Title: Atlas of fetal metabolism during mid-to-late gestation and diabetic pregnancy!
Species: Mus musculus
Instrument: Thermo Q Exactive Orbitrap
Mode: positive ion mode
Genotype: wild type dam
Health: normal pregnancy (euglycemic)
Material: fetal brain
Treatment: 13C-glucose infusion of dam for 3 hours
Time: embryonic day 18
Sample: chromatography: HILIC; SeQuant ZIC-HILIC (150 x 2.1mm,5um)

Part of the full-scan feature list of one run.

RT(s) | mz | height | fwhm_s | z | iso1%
568 | 502.9840 | 2.0e4 | 16 | - | -
568 | 145.1330 | 1.4e4 | 29 | - | -
568 | 202.1065 | 1.2e4 | 184 | - | -
571 | 175.0893 | 9.8e4 | 321 | - | -
571 | 212.0140 | 7.1e4 | 20 | - | -
571 | 684.2528 | 4.7e4 | 26 | 1 | 26
571 | 725.9225 | 4.4e4 | 23 | - | -
571 | 596.1843 | 3.8e4 | 23 | - | -
571 | 595.9336 | 3.5e4 | 35 | 2 | 70
571 | 596.3094 | 3.2e4 | 42 | - | -
571 | 342.2005 | 3.1e4 | 113 | - | -
571 | 681.0666 | 3.0e4 | 29 | - | -
571 | 214.9701 | 2.6e4 | 49 | - | -
571 | 386.0453 | 1.7e4 | 13 | - | -
575 | 212.0604 | 1.5e5 | 61 | - | -
575 | 260.0519 | 1.0e5 | 23 | - | -
575 | 621.1912 | 9.8e4 | 46 | 2 | 54
575 | 529.9848 | 8.3e4 | 29 | - | -
575 | 327.5951 | 5.3e4 | 16 | - | -
575 | 828.0861 | 4.9e4 | 42 | - | -
575 | 649.0196 | 4.6e4 | 20 | - | -
575 | 180.0438 | 4.5e4 | 62 | - | -
575 | 596.0590 | 3.9e4 | 32 | - | -
575 | 426.9896 | 3.7e4 | 23 | - | -
575 | 621.0651 | 3.4e4 | 43 | - | -
575 | 605.9770 | 3.4e4 | 23 | - | -
575 | 681.2094 | 3.2e4 | 26 | - | -
575 | 212.0491 | 3.2e4 | 57 | - | -
575 | 538.0813 | 3.1e4 | 13 | - | -
575 | 911.9999 | 1.9e4 | 13 | - | -
575 | 211.8484 | 1.4e4 | 36 | - | -
578 | 139.0174 | 1.5e5 | 514 | - | -
578 | 709.9318 | 1.3e5 | 42 | - | -
578 | 621.4419 | 1.2e5 | 39 | - | -
578 | 627.9462 | 9.6e4 | 26 | 1 | 28
578 | 710.2183 | 9.5e4 | 46 | - | -
578 | 546.9967 | 8.4e4 | 26 | 1 | 30
578 | 212.1368 | 6.6e4 | 26 | - | -
578 | 710.3612 | 6.5e4 | 39 | - | -
578 | 212.0525 | 5.0e4 | 91 | - | -
578 | 313.1741 | 4.4e4 | 367 | - | -
578 | 586.9739 | 4.2e4 | 23 | - | -
578 | 680.9234 | 3.2e4 | 36 | - | -
578 | 212.1219 | 3.2e4 | 62 | - | -
578 | 649.9279 | 2.4e4 | 26 | - | -
578 | 246.1326 | 2.2e4 | 292 | - | -
578 | 177.0500 | 2.0e4 | 13 | - | -
578 | 719.0877 | 1.9e4 | 26 | - | -
578 | 152.0560 | 1.4e4 | 13 | - | -
578 | 164.0912 | 1.2e4 | 78 | - | -
578 | 513.0170 | 1.2e4 | 13 | - | -
578 | 270.1800 | 1.1e4 | 29 | - | -
578 | 242.1569 | 9.8e3 | 20 | - | -
581 | 319.1121 | 1.4e5 | 16 | - | -
581 | 710.0750 | 1.3e5 | 52 | - | -
581 | 212.1767 | 1.1e5 | 17 | - | -
581 | 621.5669 | 1.1e5 | 42 | - | -
581 | 709.7886 | 9.7e4 | 49 | - | -
581 | 281.0723 | 9.4e4 | 16 | - | -
581 | 284.0823 | 9.1e4 | 16 | - | -
581 | 136.0613 | 7.9e4 | 100 | - | -
581 | 768.0294 | 6.2e4 | 16 | 1 | 33
581 | 264.0461 | 6.1e4 | 20 | - | -
581 | 267.0557 | 5.2e4 | 16 | - | -
581 | 551.9500 | 4.8e4 | 33 | 1 | 41
581 | 709.6454 | 4.5e4 | 46 | 1 | 46
581 | 282.0758 | 4.1e4 | 16 | - | -
581 | 472.1228 | 3.3e4 | 16 | - | -
581 | 207.0049 | 3.2e4 | 16 | - | -
581 | 790.0034 | 3.1e4 | 13 | - | -
581 | 828.4209 | 3.0e4 | 52 | - | -
581 | 750.0666 | 3.0e4 | 26 | - | -
581 | 228.0252 | 2.9e4 | 16 | - | -
581 | 127.0387 | 2.9e4 | 16 | - | -
581 | 364.0987 | 2.6e4 | 13 | - | -
581 | 283.0793 | 2.4e4 | 13 | - | -
581 | 249.0454 | 2.3e4 | 13 | - | -
581 | 589.0074 | 2.2e4 | 20 | - | -
581 | 193.1328 | 2.0e4 | 180 | - | -
581 | 828.5875 | 1.8e4 | 42 | - | -
581 | 417.1596 | 1.7e4 | 17 | - | -
581 | 244.1896 | 1.7e4 | 100 | - | -
581 | 185.1531 | 1.2e4 | 23 | - | -
581 | 545.9468 | 1.2e4 | 13 | - | -
581 | 468.0033 | 1.2e4 | 13 | - | -
581 | 117.1021 | 9.9e3 | 23 | - | -
581 | 290.0713 | 9.7e3 | 16 | - | -
581 | 354.2833 | 8.3e3 | 20 | - | -
584 | 283.0176 | 1.4e5 | 20 | - | -
584 | 621.3161 | 1.1e5 | 46 | - | -
584 | 277.1017 | 6.6e4 | 17 | - | -
584 | 744.0796 | 4.4e4 | 20 | - | -
584 | 262.1380 | 4.4e4 | 20 | - | -
584 | 462.1921 | 3.4e4 | 17 | - | -
584 | 621.8175 | 3.2e4 | 43 | - | -
584 | 484.2742 | 3.0e4 | 20 | - | -
584 | 827.9185 | 2.9e4 | 33 | 3 | 134
584 | 235.1165 | 2.9e4 | 594 | - | -
584 | 320.1076 | 2.7e4 | 17 | - | -
584 | 231.0353 | 2.5e4 | 16 | - | -
584 | 401.2459 | 2.3e4 | 218 | - | -
584 | 503.1015 | 1.9e4 | 13 | - | -
584 | 285.0241 | 1.9e4 | 13 | - | -
584 | 289.0376 | 1.8e4 | 16 | - | -
584 | 304.0779 | 1.6e4 | 13 | - | -
584 | 115.0946 | 1.3e4 | 154 | - | -
584 | 567.9282 | 1.1e4 | 23 | - | -
584 | 253.1789 | 1.0e4 | 118 | - | -
584 | 200.1274 | 9.8e3 | 319 | - | -
588 | 290.1444 | 7.9e4 | 20 | - | -
588 | 265.0549 | 4.8e4 | 39 | - | -
588 | 386.2302 | 4.7e4 | 20 | - | -
588 | 146.9798 | 4.3e4 | 231 | - | -
588 | 710.5041 | 4.1e4 | 46 | - | -
588 | 621.9425 | 2.5e4 | 36 | - | -
588 | 145.0966 | 2.3e4 | 39 | - | -
588 | 372.5430 | 1.5e4 | 13 | - | -
588 | 279.1003 | 1.0e4 | 126 | - | -
591 | 276.1543 | 6.9e4 | 23 | - | -
591 | 133.1242 | 6.5e4 | 23 | - | -
591 | 304.1597 | 3.8e4 | 16 | - | -
591 | 587.1071 | 3.8e4 | 13 | - | -
591 | 565.1256 | 3.5e4 | 16 | - | -
591 | 237.1951 | 2.8e4 | 572 | - | -
591 | 681.3528 | 2.4e4 | 46 | - | -
591 | 378.1487 | 1.8e4 | 16 | - | -
591 | 176.1406 | 1.4e4 | 16 | - | -
591 | 186.1118 | 1.1e4 | 104 | - | -
591 | 370.2320 | 1.1e4 | 95 | - | -
591 | 204.0857 | 1.0e4 | 49 | - | -
594 | 516.1835 | 1.8e5 | 16 | 1 | 23
594 | 350.1539 | 1.2e5 | 20 | 1 | 15
594 | 322.1228 | 1.2e5 | 16 | - | -
594 | 488.1617 | 1.1e5 | 20 | 1 | 22
594 | 263.0860 | 1.0e5 | 16 | - | -
594 | 446.1150 | 9.6e4 | 16 | - | -
594 | 612.1782 | 9.5e4 | 20 | - | -
594 | 812.0902 | 8.9e4 | 16 | 1 | 29
594 | 158.0438 | 7.9e4 | 16 | - | -
594 | 88.0388 | 6.9e4 | 13 | - | -
594 | 547.1620 | 6.6e4 | 16 | - | -
594 | 424.1541 | 6.1e4 | 20 | - | -
594 | 383.2157 | 5.5e4 | 346 | - | -
594 | 834.0631 | 4.9e4 | 16 | - | -
594 | 269.0755 | 4.6e4 | 16 | - | -
594 | 257.1481 | 4.1e4 | 176 | - | -
594 | 76.2734 | 3.8e4 | 16 | - | -
594 | 241.0805 | 3.6e4 | 13 | - | -
594 | 394.1436 | 3.1e4 | 20 | - | -
594 | 380.1896 | 2.9e4 | 494 | - | -
594 | 932.0362 | 2.4e4 | 13 | - | -
594 | 360.1482 | 2.0e4 | 26 | - | -
594 | 327.0585 | 1.8e4 | 16 | - | -
594 | 452.1490 | 1.7e4 | 13 | - | -
594 | 208.1901 | 1.5e4 | 268 | - | -
594 | 217.0812 | 1.5e4 | 29 | - | -
594 | 565.2089 | 1.5e4 | 16 | - | -
594 | 394.1874 | 1.4e4 | 69 | - | -
594 | 454.1585 | 1.2e4 | 16 | - | -
594 | 153.0904 | 1.2e4 | 120 | - | -
598 | 305.1150 | 8.7e4 | 16 | - | -
598 | 290.0969 | 7.2e4 | 26 | - | -
598 | 305.1537 | 6.7e4 | 13 | - | -
598 | 349.0602 | 6.4e4 | 20 | - | -
598 | 228.1949 | 6.1e4 | 565 | 1 | 15
598 | 252.1431 | 5.9e4 | 619 | - | -
598 | 70.2408 | 4.3e4 | 13 | - | -
598 | 447.0370 | 4.1e4 | 20 | - | -
598 | 368.0926 | 3.5e4 | 16 | - | -
598 | 468.0974 | 2.8e4 | 13 | - | -
598 | 245.0762 | 2.7e4 | 20 | - | -
598 | 384.0692 | 2.5e4 | 13 | - | -
598 | 496.1391 | 2.4e4 | 13 | - | -
598 | 569.1439 | 2.1e4 | 13 | - | -
598 | 468.2419 | 1.9e4 | 127 | - | -
598 | 257.1679 | 1.8e4 | 105 | - | -
598 | 425.0424 | 1.5e4 | 30 | - | -
598 | 619.2467 | 1.0e4 | 13 | - | -
601 | 192.0496 | 8.1e4 | 20 | - | -
601 | 212.1178 | 5.5e4 | 29 | - | -
601 | 186.9996 | 4.3e4 | 26 | - | -
601 | 426.0054 | 2.3e4 | 20 | - | -
601 | 340.0790 | 2.2e4 | 16 | - | -
601 | 204.0262 | 1.8e4 | 26 | - | -
601 | 224.1273 | 1.5e4 | 135 | - | -
601 | 277.1979 | 1.2e4 | 148 | - | -
601 | 206.1017 | 1.2e4 | 146 | - | -
604 | 212.1776 | 6.3e4 | 33 | - | -
604 | 554.1394 | 3.9e4 | 23 | - | -
604 | 212.0667 | 2.3e4 | 33 | - | -
604 | 232.1171 | 1.1e4 | 103 | - | -
604 | 218.1493 | 9.8e3 | 29 | - | -
604 | 151.0860 | 8.2e3 | 131 | - | -
607 | 238.0369 | 1.2e5 | 16 | - | -
607 | 291.0810 | 9.7e4 | 19 | - | -
607 | 212.0113 | 8.8e4 | 36 | - | -
607 | 613.1769 | 7.3e4 | 19 | - | -
607 | 669.0760 | 7.2e4 | 19 | 1 | 42
607 | 617.1511 | 4.2e4 | 16 | - | -
607 | 917.2459 | 3.5e4 | 13 | - | -
